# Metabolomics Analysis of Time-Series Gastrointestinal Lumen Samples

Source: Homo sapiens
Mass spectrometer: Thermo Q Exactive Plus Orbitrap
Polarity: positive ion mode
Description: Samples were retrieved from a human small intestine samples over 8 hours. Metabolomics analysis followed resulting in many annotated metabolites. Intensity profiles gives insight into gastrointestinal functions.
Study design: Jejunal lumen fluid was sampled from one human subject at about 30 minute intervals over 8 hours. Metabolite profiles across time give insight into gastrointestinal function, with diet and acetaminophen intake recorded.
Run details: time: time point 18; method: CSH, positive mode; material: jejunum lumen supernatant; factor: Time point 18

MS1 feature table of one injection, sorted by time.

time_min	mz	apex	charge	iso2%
0.41	520.3343	9.8e4	-	-
0.41	432.2395	9.6e4	-	-
0.42	166.0869	5.0e5	-	-
0.42	256.1763	4.0e5	-	-
0.42	196.1558	4.0e5	-	-
0.42	140.0687	3.8e5	-	-
0.42	240.1814	3.6e5	-	-
0.42	261.1321	3.4e5	-	-
0.42	189.0531	3.4e5	-	-
0.42	344.2293	3.0e5	-	-
0.42	300.2031	3.0e5	-	-
0.42	261.1124	2.8e5	-	-
0.42	283.1762	2.6e5	-	-
0.42	121.0401	2.5e5	-	-
0.42	218.1523	2.5e5	-	-
0.42	233.0794	2.4e5	-	-
0.42	388.2554	2.4e5	-	-
0.42	430.9149	2.3e5	-	-
0.42	205.0980	2.2e5	-	-
0.42	153.0664	2.1e5	-	-
0.42	134.1180	2.1e5	-	-
0.42	162.1494	1.9e5	-	-
0.42	160.0973	1.6e5	-	-
0.42	171.0285	1.5e5	-	-
0.42	158.1545	1.4e5	-	-
0.42	213.1247	1.4e5	-	-
0.42	179.1187	1.4e5	-	-
0.42	178.1445	1.2e5	-	-
0.42	144.1389	9.2e4	-	-
0.43	152.0226	4.3e5	-	-
0.43	212.1501	3.7e5	-	-
0.43	185.1292	2.5e5	-	-
0.43	156.0427	1.6e5	-	-
0.43	133.0864	1.2e5	-	-
0.43	190.1446	1.1e5	-	-
0.43	252.0467	1.0e5	-	-
0.43	214.1128	9.6e4	-	-
0.43	267.1118	1.7e5	-	-
0.43	138.0919	1.3e5	-	-
0.43	120.0813	1.1e5	-	-
0.44	200.0746	5.1e5	-	-
0.44	215.1261	3.0e5	-	-
0.44	560.2654	3.0e5	-	-
0.44	157.0841	2.2e5	-	-
0.44	176.1290	2.0e5	-	-
0.44	133.3294	9.8e4	-	-
0.44	299.1483	9.5e4	-	-
0.45	225.1107	5.2e5	-	-
0.45	385.1962	5.2e5	-	-
0.45	352.2338	5.0e5	1	-
0.45	198.1286	3.0e5	-	-
0.45	144.1752	2.7e5	-	-
0.45	453.3456	2.5e5	-	-
0.45	211.1450	2.4e5	-	-
0.45	203.1397	2.3e5	-	-
0.45	184.1339	2.1e5	-	-
0.45	202.1447	2.0e5	-	-
0.45	754.4538	2.0e5	-	-
0.45	267.1215	1.9e5	-	-
0.45	286.2025	1.9e5	-	-
0.45	170.1545	1.8e5	-	-
0.45	371.1802	1.8e5	-	-
0.45	218.1397	1.8e5	-	-
0.45	269.1377	1.8e5	-	-
0.45	271.1168	1.7e5	-	-
0.45	267.1325	1.7e5	-	-
0.45	238.2024	1.5e5	-	-
0.45	288.9234	1.4e5	-	-
0.45	208.1321	1.3e5	-	-
0.45	238.1004	1.3e5	-	-
0.45	226.1423	1.3e5	-	-
0.45	310.2116	1.2e5	-	-
0.45	146.1181	1.2e5	-	-
0.45	341.1587	1.2e5	-	-
0.45	209.1166	1.2e5	-	-
0.45	224.1265	1.1e5	-	-
0.45	223.0950	1.1e5	-	-
0.45	295.1166	1.1e5	-	-
0.45	561.3594	1.0e5	-	-
0.45	196.1208	9.9e4	-	-
0.45	178.1346	9.9e4	-	-
0.45	441.3089	9.6e4	-	-
0.45	237.1709	9.5e4	-	-
0.45	318.1826	9.4e4	-	-
0.45	343.1748	9.3e4	-	-
0.45	214.0645	9.2e4	-	-
0.45	301.1196	9.2e4	-	-
0.46	235.1814	5.8e5	-	-
0.46	331.1876	5.5e5	-	-
0.46	170.1182	5.3e5	-	-
0.46	123.1173	5.1e5	-	-
0.46	193.1445	4.5e5	-	-
0.46	169.1230	4.4e5	-	-
0.46	246.1710	4.1e5	-	-
0.46	186.1495	3.8e5	-	-
0.46	210.1108	3.6e5	-	-
0.46	183.1024	3.3e5	-	-
0.46	217.1919	3.2e5	-	-
0.46	279.1715	3.0e5	-	-
0.46	238.1425	2.9e5	-	-
0.46	151.1123	2.8e5	-	-
0.46	288.1819	2.7e5	-	-
0.46	217.1552	2.6e5	-	-
0.46	125.9868	2.5e5	-	-
0.46	167.1073	2.5e5	-	-
0.46	215.1397	2.4e5	-	-
0.46	169.0865	2.1e5	-	-
0.46	207.0596	2.1e5	-	-
0.46	270.2189	1.7e5	-	-
0.46	155.1072	1.5e5	-	-
0.46	197.1292	1.5e5	-	-
0.46	308.1869	1.2e5	-	-
0.46	342.2404	1.2e5	-	-
0.46	255.1221	1.2e5	-	-
0.46	284.2079	1.2e5	-	-
0.46	182.9858	1.2e5	-	-
0.46	272.1867	1.1e5	-	-
0.46	332.2255	1.1e5	-	-
0.46	167.0135	1.0e5	-	-
0.46	196.1621	1.0e5	-	-
0.46	231.2074	1.0e5	-	-
0.46	247.2027	1.0e5	-	-
0.46	280.1761	1.0e5	-	-
0.46	223.1552	9.6e4	-	-
0.46	272.1507	9.5e4	-	-
0.46	124.1126	9.3e4	-	-
0.46	174.1496	9.2e4	-	-
0.46	263.1401	5.7e5	1	-
0.46	214.1473	4.9e5	-	-
0.46	216.1603	4.7e5	-	-
0.46	233.1869	4.5e5	-	-
0.46	188.1288	4.5e5	-	-
0.46	629.3663	4.1e5	-	-
0.46	261.2186	3.1e5	-	-
0.46	439.2933	3.0e5	-	-
0.46	581.3685	2.6e5	-	-
0.46	198.1775	2.3e5	-	-
0.46	142.1233	2.0e5	-	-
0.46	290.1974	2.0e5	-	-
0.46	122.0969	1.8e5	-	-
0.46	227.2125	1.7e5	-	-
0.46	245.1869	1.7e5	-	-
0.46	290.1612	1.7e5	-	-
0.46	133.1017	1.6e5	-	-
0.46	274.1660	1.5e5	-	-
0.46	165.0917	1.4e5	-	-
0.46	209.1393	1.4e5	-	-
0.46	274.2134	1.3e5	-	-
0.46	141.9592	1.2e5	-	-
0.46	260.1510	1.2e5	-	-
0.46	213.2289	1.1e5	-	-
0.46	183.1946	1.1e5	-	-
0.46	260.1868	1.1e5	-	-
0.46	145.0766	1.1e5	-	-
0.46	214.9574	1.0e5	-	-
0.46	276.1819	1.0e5	-	-
0.46	445.3035	9.1e4	-	-
0.47	593.3359	6.3e5	1	-
0.47	591.3204	4.6e5	1	-
0.47	310.2026	3.9e5	-	-
0.47	336.2393	2.6e5	-	-
0.47	350.2188	2.3e5	-	-
0.47	294.1925	1.6e5	-	-
0.47	364.2348	1.6e5	-	-
0.47	262.1660	1.4e5	-	-
0.47	153.0916	1.4e5	-	-
0.47	227.1284	1.4e5	-	-
0.47	515.3175	1.3e5	-	-
0.47	292.2130	1.2e5	-	-
0.47	171.1021	1.1e5	-	-
0.47	197.1179	1.0e5	-	-
0.47	244.1554	1.0e5	-	-
0.47	193.1231	1.0e5	-	-
0.48	544.2702	6.4e5	1	-
0.48	1021.5875	5.8e5	-	-
0.48	236.1686	5.1e5	-	-
0.48	538.2532	4.1e5	-	-
0.48	520.3330	4.0e5	-	-
0.48	509.3607	3.7e5	-	-
0.48	318.1925	3.6e5	-	-
0.48	211.1340	2.9e5	-	-
0.48	129.3306	2.9e5	-	-
0.48	274.2026	2.5e5	-	-
0.48	231.1714	2.2e5	-	-
0.48	606.2406	2.1e5	-	-
0.48	366.2505	2.0e5	-	-
0.48	288.2182	1.9e5	-	-
0.48	556.3332	1.9e5	-	-
0.48	490.9821	1.8e5	-	-
0.48	300.2184	1.7e5	-	-
0.48	332.2444	1.6e5	-	-
0.48	1065.5509	1.6e5	-	-
0.48	330.2289	1.5e5	-	-
0.48	234.1345	1.3e5	-	-
0.48	436.3438	1.2e5	-	-
0.48	460.2715	1.2e5	-	-
0.48	147.1174	1.2e5	-	-
0.48	348.2030	1.2e5	-	-
0.48	611.3463	1.2e5	-	-
0.48	326.2342	1.1e5	-	-
0.48	360.2397	9.9e4	-	-
0.48	181.1230	9.2e4	-	-
0.49	354.2137	4.3e5	-	-
0.49	245.2234	3.7e5	-	-
0.49	320.2082	3.6e5	-	-
0.49	346.2241	3.3e5	-	-
0.49	478.3018	3.2e5	-	-
0.49	397.3078	2.4e5	-	-
0.49	567.3468	2.4e5	-	-
0.49	125.0740	2.1e5	-	-
0.49	211.0977	1.8e5	-	-
0.49	333.1459	1.7e5	-	-
0.49	332.2083	1.6e5	-	-
0.49	318.2289	1.5e5	-	-
0.49	304.2133	1.4e5	-	-
0.49	348.2396	1.4e5	-	-
0.49	420.2608	1.2e5	-	-
0.49	316.2132	1.0e5	-	-
0.49	378.2504	9.9e4	-	-
0.49	362.2552	9.9e4	-	-
0.50	149.0603	5.3e5	-	-
0.50	481.3291	3.3e5	-	-
0.50	209.1545	3.3e5	-	-
0.50	315.1350	2.4e5	-	-
0.50	311.1478	2.3e5	-	-
0.50	225.1492	1.7e5	-	-
0.50	296.2596	1.5e5	-	-
0.50	362.2189	1.4e5	-	-
0.50	125.0768	1.3e5	-	-
0.50	292.1766	1.1e5	-	-
0.50	180.1753	6.5e5	-	-
0.50	522.3255	6.0e5	-	-
0.50	540.3377	6.0e5	-	-
0.50	227.1649	5.5e5	-	-
0.50	314.2338	4.9e5	-	-
0.50	214.0344	4.9e5	-	-
0.50	558.3486	4.9e5	-	-
0.50	229.1445	4.2e5	-	-
0.50	224.1865	4.0e5	-	-
0.50	504.3172	3.7e5	-	-
0.50	478.2661	3.5e5	-	-
0.50	402.2873	2.6e5	-	-
0.50	356.2445	2.6e5	-	-
0.50	309.2281	2.3e5	-	-
0.50	446.2918	1.9e5	-	-
0.50	485.2929	1.5e5	-	-
0.51	455.1907	5.2e5	-	-
0.51	717.9470	2.7e5	-	-
0.51	308.2081	2.6e5	-	-
0.51	304.1816	1.6e5	-	-
0.51	120.8364	6.0e5	-	-
0.51	214.1808	5.9e5	-	-
0.51	976.6852	5.1e5	1	-
0.51	553.4240	4.5e5	-	-
0.51	237.1670	4.3e5	-	-
0.51	975.6655	3.4e5	-	-
0.51	238.3985	3.2e5	-	-
0.51	127.8417	1.1e5	-	-
0.52	504.2664	5.0e5	-	-
0.52	539.4078	3.5e5	-	-
0.52	195.1387	1.1e5	-	-
0.52	164.1368	9.5e4	-	-
0.53	446.3132	1.8e5	-	-
0.54	510.2822	6.3e5	-	-
0.54	291.1967	1.5e5	-	-
0.54	346.2237	1.1e5	-	-
0.54	219.1751	1.1e5	-	-
0.54	326.2340	1.1e5	-	-
0.54	666.3362	5.2e5	1	-
0.54	492.2713	2.5e5	-	-
0.54	376.2708	2.1e5	-	-
0.54	258.2077	1.9e5	-	-
0.54	123.0809	1.8e5	-	-
0.54	240.1969	1.8e5	-	-
0.54	366.2503	9.6e4	-	-
0.55	316.2495	5.5e5	-	-
0.55	178.1234	3.2e5	-	-
0.55	481.2999	2.0e5	-	-
0.55	480.3342	2.0e5	-	-
0.55	340.2321	1.7e5	-	-
0.55	386.2915	1.6e5	-	-
0.55	146.9809	1.5e5	-	-
0.55	187.0582	1.5e5	-	-
0.55	242.1217	1.5e5	-	-
0.55	211.1704	1.4e5	-	-
0.55	196.1599	1.2e5	-	-
0.55	167.0134	1.2e5	-	-
0.55	258.0987	1.1e5	-	-
0.55	554.2430	1.1e5	-	-
0.55	246.2439	1.0e5	-	-
0.55	316.2134	9.8e4	-	-
0.55	404.2661	9.8e4	-	-
0.56	494.3495	5.9e5	-	-
0.56	193.1596	1.7e5	-	-
0.56	436.3437	1.5e5	-	-
0.56	175.1489	1.5e5	-	-
0.56	447.3485	1.1e5	-	-
0.57	250.1789	4.5e5	-	-
0.57	348.2759	3.6e5	-	-
0.57	169.1230	2.8e5	-	-
0.57	284.1867	2.3e5	-	-
0.57	239.1289	1.9e5	-	-
0.57	163.0760	1.8e5	-	-
0.57	500.3604	9.9e4	-	-
0.58	292.1767	3.1e5	-	-
0.58	412.3072	2.2e5	-	-
0.58	320.2081	1.6e5	-	-
0.58	215.1279	1.0e5	-	-
0.58	152.9477	9.7e4	-	-
0.58	138.1283	9.0e4	-	-
0.58	144.9827	2.9e5	-	-
0.58	465.3344	2.8e5	-	-
0.58	198.1775	2.2e5	-	-
0.58	345.2048	1.7e5	-	-
0.58	224.2016	1.5e5	-	-
0.58	196.1810	1.4e5	-	-
0.58	400.3073	1.2e5	-	-
0.58	196.2215	9.1e4	-	-
0.59	244.2282	5.8e5	-	-
0.59	330.2651	3.3e5	-	-
0.59	272.2231	2.9e5	-	-
0.59	506.3315	1.8e5	-	-
0.59	366.2655	1.2e5	-	-
0.59	489.3042	1.1e5	-	-
0.60	493.3651	5.6e5	-	-
0.60	214.1485	4.9e5	-	-
0.60	340.2496	3.8e5	-	-
0.60	635.3740	3.7e5	-	-
0.60	305.2124	3.3e5	-	-
0.60	280.2646	1.2e5	-	-
0.60	323.2227	1.1e5	-	-
0.60	1368.4269	6.4e5	-	-
0.60	201.1646	5.4e5	-	-
0.60	915.6347	4.7e5	-	-
0.60	929.6032	4.4e5	2	-
0.60	1154.2611	2.4e5	-	-
0.60	456.3332	1.9e5	-	-
0.60	177.1280	1.9e5	-	-
0.60	159.1174	1.7e5	-	-
0.60	123.8455	1.6e5	-	-
0.61	128.0625	4.8e5	-	-
0.61	693.9546	2.5e5	2	-
0.61	947.6203	1.7e5	-	-
0.61	133.1017	1.6e5	-	-
0.61	228.2334	1.3e5	-	-
0.62	625.3220	5.2e5	-	-
0.62	236.1686	5.2e5	-	-
0.62	192.1391	4.9e5	-	-
0.62	440.2789	3.6e5	-	-
0.62	620.3664	3.5e5	-	-
0.62	231.1104	1.8e5	-	-
0.63	506.3499	5.6e5	-	-
0.63	959.5689	4.3e5	1	-
0.63	350.2555	2.6e5	-	-
0.64	944.6968	6.1e5	-	-
0.64	230.4011	4.0e5	-	-
0.64	230.4080	2.5e5	-	-
0.64	230.6522	2.1e5	-	-
0.64	296.2597	1.9e5	-	-
0.65	340.2497	4.6e5	-	-
0.65	392.2894	1.5e5	-	-
0.65	327.0096	1.2e5	-	-
0.65	489.2749	1.3e5	-	-
0.66	525.3921	5.8e5	1	-
0.66	556.2581	3.4e5	-	-
0.66	530.3479	1.9e5	-	-
0.67	272.2596	2.9e5	-	-
0.67	356.2444	2.4e5	-	-
0.67	410.2917	2.1e5	1	-
0.67	562.2753	1.2e5	-	-
0.67	228.1969	9.9e4	-	-
0.68	392.2793	2.7e5	-	-
0.68	311.1866	1.7e5	-	-
0.68	364.2343	1.4e5	-	-
0.68	442.3181	4.2e5	-	-
0.68	472.3439	3.2e5	1	-
0.68	419.2419	3.0e5	-	-
0.68	490.3547	2.1e5	-	-
0.68	214.0713	1.7e5	-	-
0.68	214.1131	1.1e5	-	-
0.69	460.2712	1.8e5	1	-
0.70	144.9827	3.0e5	-	-
0.70	172.1703	2.5e5	-	-
0.70	198.1775	2.5e5	-	-
0.70	249.2069	1.8e5	-	-
0.70	318.3016	1.5e5	-	-
0.70	343.1330	9.9e4	-	-
0.70	220.0518	9.0e4	-	-
0.71	465.3052	1.3e5	-	-
0.71	214.0644	1.0e5	-	-
0.72	301.2862	6.0e5	-	-
0.72	209.1548	1.4e5	-	-
0.72	285.2911	1.2e5	-	-
0.73	414.3707	5.4e5	-	-
0.73	216.1964	4.9e5	-	-
0.73	348.2759	3.8e5	-	-
0.73	385.3189	3.6e5	-	-
0.73	323.2708	2.7e5	-	-
0.73	399.3351	2.0e5	-	-
0.73	196.1803	1.7e5	-	-
